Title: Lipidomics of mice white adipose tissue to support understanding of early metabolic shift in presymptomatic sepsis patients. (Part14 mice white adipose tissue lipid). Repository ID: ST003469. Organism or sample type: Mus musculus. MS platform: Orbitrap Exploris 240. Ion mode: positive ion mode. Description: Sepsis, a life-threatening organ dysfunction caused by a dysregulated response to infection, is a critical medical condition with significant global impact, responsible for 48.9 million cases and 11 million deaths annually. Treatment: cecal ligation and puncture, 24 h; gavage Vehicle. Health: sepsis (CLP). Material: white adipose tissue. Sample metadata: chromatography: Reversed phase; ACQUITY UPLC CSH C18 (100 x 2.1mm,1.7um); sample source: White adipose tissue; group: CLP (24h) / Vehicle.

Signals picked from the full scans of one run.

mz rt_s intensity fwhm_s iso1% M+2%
1218.254 842 1.3e6 4 105 99
776.653 842 6.3e5 6 48 -
650.573 842 5.3e5 3 35 -
808.622 842 4.5e5 3 45 -
655.528 842 3.5e5 3 - -
1130.349 843 2.5e6 5 - -
631.527 843 1.9e6 4 43 9
1204.240 843 1.8e6 4 105 92
626.572 843 1.6e6 4 44 -
1140.734 843 1.4e6 4 86 38
647.502 843 8.3e5 4 47 -
1102.318 843 7.9e5 5 93 100
1208.296 843 5.8e5 4 - -
1117.334 843 5.8e5 11 80 -
1067.645 843 4.9e5 3 94 -
668.621 843 4.1e5 5 53 -
1096.218 843 3.9e5 4 84 72
1081.236 843 3.8e5 4 75 47
1199.140 843 3.6e5 7 61 44
1080.242 843 3.4e5 3 - -
1203.225 843 3.4e5 3 - -
1197.140 843 3.1e5 7 90 -
1131.350 844 2.9e6 5 91 61
831.695 844 1.5e6 5 59 -
676.588 844 3.5e5 3 49 -
1095.217 844 3.0e5 4 - -
666.688 844 1.8e6 5 44 -
593.598 844 1.7e6 5 40 10
846.704 844 3.7e5 3 57 -
657.543 845 2.5e6 5 46 8
673.518 845 1.1e6 4 47 -
710.627 845 6.6e5 10 50 -
967.226 845 3.9e5 4 97 59
966.226 845 3.6e5 3 - -
615.580 845 3.5e5 5 41 -
694.635 845 2.9e5 4 - -
652.588 846 3.3e6 5 41 8
786.683 846 3.1e5 3 - -
654.567 847 2.1e6 7 45 -
696.614 847 4.1e5 7 51 -
1172.306 848 3.5e6 4 109 104
685.436 848 1.2e6 18 49 -
1145.274 848 1.1e6 4 91 65
1144.273 848 9.3e5 4 - -
659.522 848 8.6e5 7 43 -
1158.287 848 8.1e5 4 103 104
732.616 848 6.9e5 3 61 -
701.409 848 5.3e5 16 55 -
675.494 848 5.1e5 7 55 -
666.640 848 4.0e5 6 47 -
1207.300 848 1.5e6 3 94 74
1206.301 848 1.2e6 3 - -
1192.314 848 7.8e5 6 70 46
634.614 848 7.6e5 4 - -
1262.359 848 5.5e5 4 95 99
648.629 848 4.5e5 5 53 -
707.703 848 3.1e5 3 - -
758.605 849 9.7e5 6 57 -
630.581 849 3.5e5 3 - -
1054.371 849 3.3e5 3 - -
664.624 849 3.1e5 3 - -
1052.373 849 3.1e5 3 - -
1025.340 849 2.9e5 3 - -
608.598 850 6.4e5 3 49 -
829.719 850 3.1e5 4 - -
653.591 850 1.2e6 4 - -
1225.303 850 1.1e6 4 92 67
723.531 850 1.1e6 14 27 -
798.682 850 1.0e6 4 58 -
1218.255 850 7.9e5 3 - -
1220.254 850 7.8e5 4 - -
1323.323 850 7.4e5 7 114 -
820.663 850 7.4e5 4 48 -
1282.366 850 7.1e5 10 92 71
1206.230 850 6.6e5 3 - -
678.604 850 5.4e5 4 57 -
1326.320 850 4.4e5 7 - -
739.552 850 4.3e5 14 - -
683.559 850 3.2e5 3 - -
640.624 850 3.0e5 6 - -
803.700 851 2.4e6 6 58 -
888.304 851 8.8e5 3 65 60
1224.302 851 7.5e5 3 - -
830.711 851 4.2e5 3 - -
740.640 851 3.0e5 14 - -
816.300 852 1.7e6 4 81 75
760.618 852 3.1e5 3 - -
1140.733 853 2.4e6 3 53 30
1315.293 853 1.2e6 5 - -
1067.644 853 1.2e6 3 75 -
1281.364 853 1.1e6 9 - -
841.714 853 8.5e5 5 50 -
1260.325 853 8.0e5 3 62 -
355.070 853 6.6e5 4 - -
1280.366 853 5.9e5 10 - -
1084.671 853 4.7e5 3 - -
268.978 853 4.6e5 3 - -
468.389 853 4.1e5 80 - -
685.203 853 3.9e5 5 - -
324.096 853 3.7e5 3 - -
892.543 853 3.6e5 10 - -
227.450 853 3.6e5 4 - -
707.561 853 3.6e5 4 - -
766.654 853 3.1e5 7 - -
1267.346 853 2.9e5 11 - -
734.629 853 3.6e6 5 51 -
1335.392 853 2.2e6 4 - -
1296.566 853 2.0e6 4 70 -
1316.294 853 1.9e6 3 96 77
1296.161 853 1.8e6 4 84 -
1294.565 853 1.5e6 3 - -
1294.163 853 1.4e6 3 - -
1321.378 853 1.3e6 4 - -
203.086 853 1.2e6 5 - -
1297.202 853 1.0e6 3 - -
299.062 853 9.3e5 3 - -
721.596 853 9.0e5 3 - -
359.028 853 5.5e5 3 - -
673.574 853 5.3e5 3 - -
323.847 853 3.9e5 3 - -
556.442 853 3.7e5 6 - -
1367.433 853 3.6e5 3 - -
818.664 853 3.3e5 4 - -
324.346 853 3.0e5 3 - -
634.614 854 2.9e6 4 46 -
732.614 854 2.5e6 6 50 -
656.594 854 1.4e6 4 49 -
707.702 854 1.2e6 3 46 -
838.183 854 8.3e5 3 - -
616.603 854 7.4e5 4 51 -
753.542 854 7.1e5 4 - -
427.328 854 4.0e5 3 61 -
982.604 854 3.8e5 3 - -
896.643 854 3.4e5 4 - -
540.447 854 3.3e5 8 - -
853.655 855 1.7e6 3 73 -
905.668 855 1.3e6 5 55 -
899.653 855 8.2e5 3 - -
915.622 855 5.6e5 3 - -
751.562 855 4.1e5 17 - -
1434.219 855 1.0e6 2 111 48
788.675 855 9.1e5 5 48 -
774.660 855 5.0e5 3 - -
914.618 855 4.6e5 4 - -
760.646 855 3.5e5 5 - -
844.679 856 5.3e5 8 65 -
792.672 856 4.9e5 7 54 -
684.203 856 4.6e5 42 - -
797.626 856 3.4e5 8 - -
639.659 856 3.1e5 34 - -
656.620 857 2.8e6 3 46 9
642.600 857 2.6e6 5 33 -
1266.260 857 2.2e6 7 119 -
597.545 857 2.1e6 3 36 -
341.305 857 1.9e6 4 17 -
313.274 857 1.8e6 3 22 -
1232.040 857 1.7e6 3 63 36
670.634 857 9.4e5 3 36 -
1211.110 857 9.3e5 3 95 -
698.255 857 3.0e5 21 - -
1480.242 857 2.9e5 18 68 -
828.692 857 2.8e6 4 55 17
687.515 857 1.1e6 3 46 -
850.673 857 8.6e5 4 70 -
681.495 857 8.1e5 3 - -
810.683 857 4.7e5 4 - -
1478.241 857 4.7e5 23 - -
749.485 857 4.4e5 3 - -
950.803 857 3.8e5 9 56 -
1148.320 857 3.1e5 5 - -
704.506 857 3.0e5 6 - -
1325.319 858 1.2e6 7 63 38
1322.316 858 1.1e6 7 131 -
894.696 858 1.1e6 5 67 19
750.408 858 9.9e5 4 45 40
1156.387 859 2.6e6 3 87 67
1155.381 859 1.5e6 3 - -
1113.341 859 8.7e5 4 - -
1112.340 859 6.6e5 4 - -
1141.365 859 6.2e5 3 - -
1115.195 859 5.1e5 3 - -
299.062 859 4.6e5 4 - -
624.563 859 4.5e5 3 - -
1115.226 859 3.5e5 3 - -
758.222 859 3.2e5 18 - -
359.028 859 3.1e5 3 - -
1388.287 859 3.1e5 15 - -
1039.266 859 3.0e5 5 - -
1268.098 859 2.7e6 4 89 39
1142.385 859 2.4e6 3 90 96
721.596 859 1.6e6 5 55 16
605.550 859 1.3e6 5 57 -
716.640 859 1.1e6 5 48 -
623.561 859 6.2e5 4 - -
1115.516 859 6.0e5 3 78 -
696.649 859 5.7e5 8 59 -
1099.326 859 3.5e5 3 93 106
713.529 859 3.4e5 3 - -
367.321 859 3.2e5 5 - -
682.635 860 1.9e6 4 38 -
1294.112 860 1.9e6 3 85 41
708.650 860 1.8e6 4 47 -
694.634 860 1.4e6 4 54 -
339.289 860 6.1e5 5 - -
649.577 860 5.8e5 4 34 -
722.664 860 4.6e5 3 37 -
1445.259 860 4.0e5 7 74 -
1443.256 860 4.0e5 8 - -
775.586 860 3.4e5 3 - -
739.547 860 3.0e5 5 75 -
687.533 861 3.7e6 4 46 18
1131.295 861 2.9e6 3 99 73
1130.295 861 2.5e6 4 - -
1186.358 861 1.0e6 4 115 -
770.629 861 8.4e5 4 61 41
631.566 861 7.8e5 4 50 -
1321.132 861 5.7e5 3 - -
826.692 861 4.3e5 3 - -
603.533 861 2.9e5 5 - -
744.592 861 1.2e6 4 64 16
749.548 861 6.3e5 4 - -
1282.300 861 4.7e5 5 78 -
1280.304 861 3.2e5 3 - -
778.588 861 3.1e5 10 - -
774.357 863 3.8e5 3 - -
694.598 863 1.8e6 5 50 17
750.660 863 9.5e5 5 48 14
870.695 863 8.2e5 5 58 13
699.553 863 7.0e5 4 51 -
772.274 863 6.4e5 3 74 57
580.603 863 5.3e5 4 39 -
736.643 863 4.5e5 4 52 -
715.526 863 4.5e5 5 68 -
722.630 863 3.5e5 6 39 -
653.693 863 3.2e5 4 54 -
686.585 864 2.2e6 4 47 15
707.704 864 1.7e6 4 49 18
1318.232 864 6.3e5 3 85 -
693.687 864 4.4e5 4 36 -
892.244 865 5.6e5 3 - -
893.246 865 5.1e5 3 86 45
1479.243 865 3.6e5 24 - -
706.684 865 3.0e5 3 - -
695.703 865 2.8e6 3 49 12
776.676 865 1.1e6 3 49 -
725.570 865 8.5e5 5 52 -
734.666 865 4.6e5 3 58 -
681.688 865 4.4e5 3 61 -
748.645 865 4.1e5 4 50 -
720.650 865 4.0e5 3 50 -
644.596 866 3.7e6 4 44 13
720.614 866 2.4e6 5 46 -
697.574 866 2.4e6 5 50 9
604.603 866 2.3e6 4 50 -
812.697 866 1.7e6 4 58 14
632.632 866 1.5e6 5 48 -
713.548 866 1.1e6 4 46 -
834.679 866 1.1e6 4 55 14
705.723 866 1.0e6 3 52 -
1386.288 866 8.1e5 28 50 -
708.651 866 6.8e5 4 - -
762.661 866 6.4e5 3 57 -
741.543 866 6.2e5 5 56 -
660.569 866 5.7e5 4 50 -
687.533 867 1.8e6 4 46 17
1206.293 867 1.3e6 5 117 -
839.698 867 1.1e6 4 45 -
679.708 867 7.8e5 4 42 -
1262.355 867 5.3e5 4 117 -
1416.278 867 4.3e5 36 - -
606.618 867 1.1e6 4 50 -
907.260 867 8.0e5 3 76 48
906.260 867 7.5e5 4 - -
355.070 867 3.1e5 3 - -
1476.241 867 3.1e5 19 120 -
242.121 867 3.0e5 58 - -
1410.418 868 3.1e6 4 127 -
1057.276 868 2.5e6 5 94 61
1056.276 868 2.3e6 5 - -
1409.410 868 1.4e6 4 - -
1369.166 868 1.3e6 3 89 79
1369.603 868 1.1e6 3 - -
1390.311 868 1.1e6 3 92 87
1371.602 868 8.7e5 3 - -
1368.165 868 8.5e5 3 - -
1368.604 868 7.3e5 3 - -
1371.209 868 7.3e5 3 - -
1389.307 868 6.9e5 4 - -
1395.397 868 6.7e5 3 - -
1335.343 868 5.7e5 3 66 40
1416.407 868 5.7e5 5 - -
299.062 868 4.5e5 4 - -
1369.666 868 4.3e5 3 - -
1334.343 868 4.0e5 3 - -
1369.103 868 3.8e5 3 - -
1383.397 868 3.8e5 2 107 -
359.029 868 3.6e5 3 - -
1373.600 868 3.5e5 3 - -
928.760 868 3.0e5 6 80 -
1355.356 869 4.3e5 4 52 -
1354.357 869 3.0e5 3 - -
652.588 870 4.0e5 4 39 -
829.716 870 2.2e6 5 61 23
851.699 870 3.0e5 5 84 44
1040.245 872 3.1e5 3 91 91
962.322 874 3.3e5 3 95 72
906.259 874 3.2e6 4 82 77
592.676 874 3.0e6 4 43 10
1324.322 874 1.5e6 14 - -
656.582 874 1.4e6 5 39 12
677.512 874 3.0e5 5 - -
650.645 875 1.5e6 4 43 -
712.644 875 6.7e5 5 53 -
661.537 875 5.9e5 5 42 -
723.734 875 3.1e5 4 50 -
891.320 876 1.1e6 3 75 47
1229.400 876 8.2e5 4 - -
672.627 876 6.6e5 4 44 -
659.559 876 5.1e5 3 - -
654.603 876 4.6e5 4 58 -
836.693 876 3.8e5 3 - -
738.661 876 2.4e6 4 59 11
687.554 876 2.3e6 4 51 13
724.645 876 1.4e6 4 45 -
703.528 876 1.3e6 4 48 25
1230.404 876 1.2e6 4 108 88
890.319 876 1.2e6 3 - -
1216.401 876 1.1e6 3 91 87
914.780 876 4.6e5 4 65 -
624.629 876 4.4e5 5 62 -
1420.275 876 4.0e5 36 - -
814.717 876 3.7e5 3 - -
912.765 876 3.2e5 11 73 -
680.619 876 3.1e5 5 61 -
919.734 876 2.9e5 4 83 -
736.643 877 1.1e6 7 42 -
1356.320 877 4.3e5 8 116 -
713.569 878 2.8e6 5 44 13
764.676 878 2.5e6 5 52 16
729.543 878 1.7e6 5 50 16
750.661 878 1.4e6 5 48 17
1206.303 878 2.1e6 5 83 73
1204.314 878 1.2e6 4 113 -
1262.368 878 1.0e6 4 92 80
1261.377 878 5.5e5 3 - -
1260.377 878 3.9e5 4 - -
734.630 879 2.4e6 7 44 -
739.586 879 1.0e6 7 57 12
790.692 879 9.5e5 7 52 19
755.559 879 7.0e5 7 51 26
776.677 879 4.4e5 7 61 -
762.660 879 4.3e5 6 - -
288.922 880 5.6e5 57 - -
1056.276 880 5.0e5 4 82 100
1471.430 881 3.5e6 3 110 85
1470.429 881 2.4e6 3 - -
658.611 881 2.4e6 4 41 9
1484.435 881 1.7e6 3 116 -
618.619 881 1.3e6 4 40 -
709.719 881 1.1e6 4 57 -
760.645 881 8.6e5 5 63 -
1483.427 881 6.3e5 4 - -
1417.278 881 5.9e5 32 109 96
1443.218 881 4.8e5 3 121 94
1469.422 881 4.6e5 3 - -
1463.327 881 4.3e5 3 107 -
831.732 881 4.2e5 5 60 -
512.416 881 3.4e5 114 28 -
765.605 881 3.1e5 5 59 -
610.541 882 2.5e6 3 - -
813.685 882 7.1e5 3 - -
1443.166 882 6.4e5 3 103 87
1443.640 882 5.9e5 3 - -
620.634 882 5.8e5 4 43 -
810.601 882 5.7e5 3 - -
680.619 882 5.6e5 3 33 -
802.692 882 5.5e5 4 47 -
1442.165 882 4.4e5 3 - -
1146.327 882 4.2e5 3 109 -
781.577 882 4.1e5 5 56 -
1443.594 882 3.8e5 3 - -
361.366 882 3.7e5 117 - -
788.677 882 3.7e5 3 54 -
295.957 882 3.2e5 29 - -
1072.304 882 3.1e5 3 - -
746.630 882 5.0e5 4 55 -
693.724 882 3.4e5 4 59 -
772.645 884 5.0e5 4 50 -
828.708 884 3.4e5 5 - -
1144.347 885 2.8e6 3 109 -
843.731 885 9.9e5 6 59 17
872.710 885 3.2e5 6 58 -
1008.364 886 2.3e6 3 93 89
967.263 886 3.0e5 3 97 46
786.661 886 5.6e5 5 64 -
930.771 887 3.8e5 5 61 -
846.293 887 3.3e5 4 - -
847.293 887 3.2e5 4 82 -
607.566 888 2.5e6 4 48 10
684.651 888 2.0e6 4 46 10
